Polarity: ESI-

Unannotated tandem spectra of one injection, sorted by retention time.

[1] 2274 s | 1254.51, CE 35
870.27 = 10
871.32 = 4
900.32 = 6
901.34 = 3
1032.29 = 100
1033.31 = 46
1034.31 = 10
1035.37 = 2

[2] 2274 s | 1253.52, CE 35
870.33 = 9
871.39 = 4
900.33 = 7
901.35 = 3
1032.32 = 100
1033.32 = 32
1034.39 = 8

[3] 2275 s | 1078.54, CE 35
1032.24 = 100

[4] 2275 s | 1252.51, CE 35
870.37 = 11
871.49 = 4
900.31 = 10
901.29 = 2
1032.28 = 100
1033.36 = 33

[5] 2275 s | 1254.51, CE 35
870.34 = 10
871.39 = 4
900.34 = 8
901.29 = 3
1032.28 = 100
1033.33 = 48
1034.34 = 10
1035.38 = 3

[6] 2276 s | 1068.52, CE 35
672.00 = 2
870.31 = 18
871.45 = 7
900.30 = 15
901.38 = 5
1032.28 = 100
1033.35 = 42

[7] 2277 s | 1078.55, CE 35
1032.25 = 100

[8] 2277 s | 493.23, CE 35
447.14 = 100
448.08 = 16

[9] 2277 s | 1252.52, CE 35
870.29 = 10
871.29 = 5
900.31 = 9
901.45 = 3
1030.10 = 3
1032.25 = 100
1033.38 = 39

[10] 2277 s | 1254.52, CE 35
870.30 = 9
871.30 = 3
900.31 = 6
901.33 = 3
1032.31 = 100
1033.33 = 38
1034.30 = 8

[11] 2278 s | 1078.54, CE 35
1030.34 = 2
1032.24 = 100

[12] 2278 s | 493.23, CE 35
447.07 = 100
448.07 = 16

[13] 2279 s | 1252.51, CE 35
870.29 = 12
871.46 = 5
900.28 = 9
901.35 = 5
1030.29 = 4
1031.71 = 13
1032.33 = 100
1033.33 = 41

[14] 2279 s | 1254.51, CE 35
870.33 = 11
871.28 = 4
900.31 = 7
901.28 = 3
1032.24 = 100
1033.31 = 43
1034.29 = 12
1035.30 = 2

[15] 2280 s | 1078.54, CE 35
1030.25 = 5
1031.74 = 20
1032.37 = 100

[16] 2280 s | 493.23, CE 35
447.07 = 100
448.16 = 17

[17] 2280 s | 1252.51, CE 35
870.33 = 11
871.39 = 5
900.33 = 8
901.42 = 3
1030.24 = 8
1031.50 = 11
1032.30 = 100
1033.34 = 39

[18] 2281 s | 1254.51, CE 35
870.30 = 9
871.37 = 4
900.32 = 7
901.35 = 3
1030.39 = 3
1032.26 = 100
1033.30 = 44
1034.31 = 10
1035.23 = 2

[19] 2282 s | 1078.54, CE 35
1030.25 = 9
1032.20 = 100

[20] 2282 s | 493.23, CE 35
447.12 = 100
448.16 = 11

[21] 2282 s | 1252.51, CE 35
870.34 = 12
871.37 = 5
900.30 = 9
901.42 = 4
1030.25 = 20
1031.52 = 16
1032.35 = 100
1033.36 = 44
1203.96 = 3

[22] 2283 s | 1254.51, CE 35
870.42 = 7
871.32 = 3
900.28 = 7
901.32 = 3
1030.29 = 6
1032.20 = 100
1033.30 = 41
1034.29 = 9

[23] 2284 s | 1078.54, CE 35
1030.26 = 20
1031.47 = 19
1032.26 = 100

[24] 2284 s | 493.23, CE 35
447.10 = 100
448.18 = 16

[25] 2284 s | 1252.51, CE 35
868.33 = 3
870.34 = 12
871.44 = 4
898.20 = 2
900.34 = 8
901.38 = 3
1030.28 = 36
1031.50 = 23
1032.35 = 100
1033.29 = 43

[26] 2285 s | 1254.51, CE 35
870.38 = 9
871.38 = 5
900.40 = 7
901.36 = 4
1030.27 = 11
1031.67 = 38
1032.37 = 100
1033.37 = 51
1034.37 = 11
1035.33 = 2

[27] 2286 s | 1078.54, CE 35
1030.29 = 31
1031.53 = 29
1032.30 = 100

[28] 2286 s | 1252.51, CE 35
868.15 = 4
869.29 = 4
870.34 = 10
871.30 = 5
900.34 = 9
901.37 = 4
1030.28 = 42
1031.47 = 30
1032.31 = 100
1033.28 = 38

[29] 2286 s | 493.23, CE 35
447.07 = 100
448.10 = 16

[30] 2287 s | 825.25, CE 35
271.06 = 2
299.93 = 10
300.95 = 6
591.02 = 7
609.04 = 6
723.08 = 65
724.10 = 24
741.06 = 100
742.04 = 32
807.18 = 3

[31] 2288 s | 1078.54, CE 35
1030.31 = 36
1031.54 = 26
1032.30 = 100

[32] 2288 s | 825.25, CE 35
271.05 = 3
300.05 = 9
301.14 = 6
591.20 = 6
608.98 = 6
723.06 = 70
724.11 = 22
741.09 = 100
742.17 = 29

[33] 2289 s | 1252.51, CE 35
868.27 = 3
869.52 = 3
870.41 = 11
871.38 = 6
900.36 = 12
901.38 = 4
1030.27 = 52
1031.34 = 24
1032.27 = 100
1033.30 = 41

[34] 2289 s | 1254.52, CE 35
869.70 = 2
870.41 = 9
871.47 = 5
900.19 = 6
901.32 = 5
1030.28 = 13
1031.36 = 22
1032.28 = 100
1033.28 = 52
1034.32 = 12

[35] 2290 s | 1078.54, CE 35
1030.31 = 25
1031.49 = 23
1032.30 = 100

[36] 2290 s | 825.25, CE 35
271.00 = 2
300.06 = 10
301.03 = 6
559.11 = 3
591.01 = 7
609.09 = 7
723.09 = 66
724.19 = 22
741.08 = 100
742.15 = 31

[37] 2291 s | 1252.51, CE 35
868.33 = 3
870.38 = 12
871.32 = 4
900.16 = 11
901.44 = 3
1030.32 = 31
1031.25 = 18
1032.27 = 100
1033.36 = 41
1203.69 = 2

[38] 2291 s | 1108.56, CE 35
887.01 = 4
887.88 = 2
900.27 = 60
1032.47 = 3
1033.90 = 6
1043.93 = 100
1060.30 = 19
1061.39 = 16
1062.50 = 16

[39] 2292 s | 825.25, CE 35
271.15 = 3
300.05 = 8
301.02 = 5
591.23 = 6
592.17 = 2
609.17 = 7
723.11 = 58
724.12 = 19
741.06 = 100
742.07 = 31

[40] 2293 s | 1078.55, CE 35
1030.24 = 13
1031.45 = 13
1032.38 = 100

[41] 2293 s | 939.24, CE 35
717.06 = 8
775.47 = 8
825.24 = 76
825.99 = 24
847.03 = 9
890.97 = 100
892.03 = 35
892.87 = 75
905.31 = 11
918.84 = 10

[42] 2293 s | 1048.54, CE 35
668.09 = 3
709.83 = 2
825.12 = 9
826.09 = 2
1000.31 = 3
1002.25 = 100

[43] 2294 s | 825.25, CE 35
300.01 = 10
301.01 = 5
559.09 = 2
591.01 = 7
609.11 = 6
610.19 = 2
723.07 = 63
724.04 = 20
741.10 = 100
742.11 = 32

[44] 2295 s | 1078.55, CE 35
1030.29 = 7
1032.24 = 100

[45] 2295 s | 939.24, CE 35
780.78 = 8
825.12 = 100
826.10 = 19
844.85 = 7
849.07 = 7
890.29 = 15
891.06 = 96
892.27 = 86
893.11 = 36
920.32 = 7

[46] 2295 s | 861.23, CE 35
722.88 = 3
724.09 = 2
814.89 = 6
817.16 = 4
825.19 = 100

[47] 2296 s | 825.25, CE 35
299.96 = 10
301.03 = 6
559.06 = 2
591.10 = 7
609.21 = 7
723.06 = 67
724.05 = 18
741.10 = 100
742.15 = 30

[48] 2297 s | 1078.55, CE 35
1030.33 = 5
1032.24 = 100

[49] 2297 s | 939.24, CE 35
825.20 = 67
826.26 = 8
827.02 = 5
849.01 = 4
869.19 = 5
883.29 = 5
890.90 = 100
892.04 = 54
892.93 = 49
902.20 = 3

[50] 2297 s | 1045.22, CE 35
631.24 = 49
825.12 = 100
857.96 = 38
859.37 = 91
882.07 = 31
900.25 = 28
913.45 = 28
997.88 = 41
999.16 = 44
1002.09 = 24

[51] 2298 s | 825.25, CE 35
270.99 = 2
299.97 = 9
300.96 = 5
591.07 = 8
609.05 = 7
723.07 = 63
724.09 = 21
741.09 = 100
742.15 = 31
807.22 = 2

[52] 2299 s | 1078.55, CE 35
1030.36 = 3
1032.23 = 100

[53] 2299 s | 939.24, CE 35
825.13 = 88
826.06 = 8
827.13 = 5
846.99 = 6
848.78 = 8
890.93 = 100
892.00 = 61
892.84 = 40
900.85 = 5
920.71 = 7

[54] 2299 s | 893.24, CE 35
707.20 = 2
825.11 = 100
826.20 = 6
846.91 = 48
848.00 = 3

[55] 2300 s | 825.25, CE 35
300.01 = 9
301.00 = 6
591.05 = 7
592.10 = 3
609.14 = 7
693.10 = 2
723.07 = 62
724.08 = 20
741.06 = 100
742.09 = 31

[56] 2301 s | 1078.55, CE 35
1030.28 = 4
1031.65 = 7
1032.25 = 100

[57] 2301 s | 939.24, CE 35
745.09 = 4
825.19 = 100
826.16 = 14
827.44 = 7
846.99 = 4
849.19 = 11
850.31 = 6
891.01 = 85
892.03 = 45
892.82 = 71

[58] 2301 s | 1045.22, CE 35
632.20 = 35
633.27 = 83
824.99 = 100
858.35 = 42
859.31 = 45
882.28 = 36
967.94 = 68
996.69 = 32
998.31 = 59
999.04 = 26

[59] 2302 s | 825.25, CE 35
300.03 = 10
301.01 = 6
591.10 = 8
592.10 = 3
609.05 = 5
723.06 = 66
724.15 = 20
741.08 = 100
742.11 = 30

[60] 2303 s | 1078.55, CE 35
917.42 = 3
1030.22 = 2
1031.75 = 17
1032.38 = 100
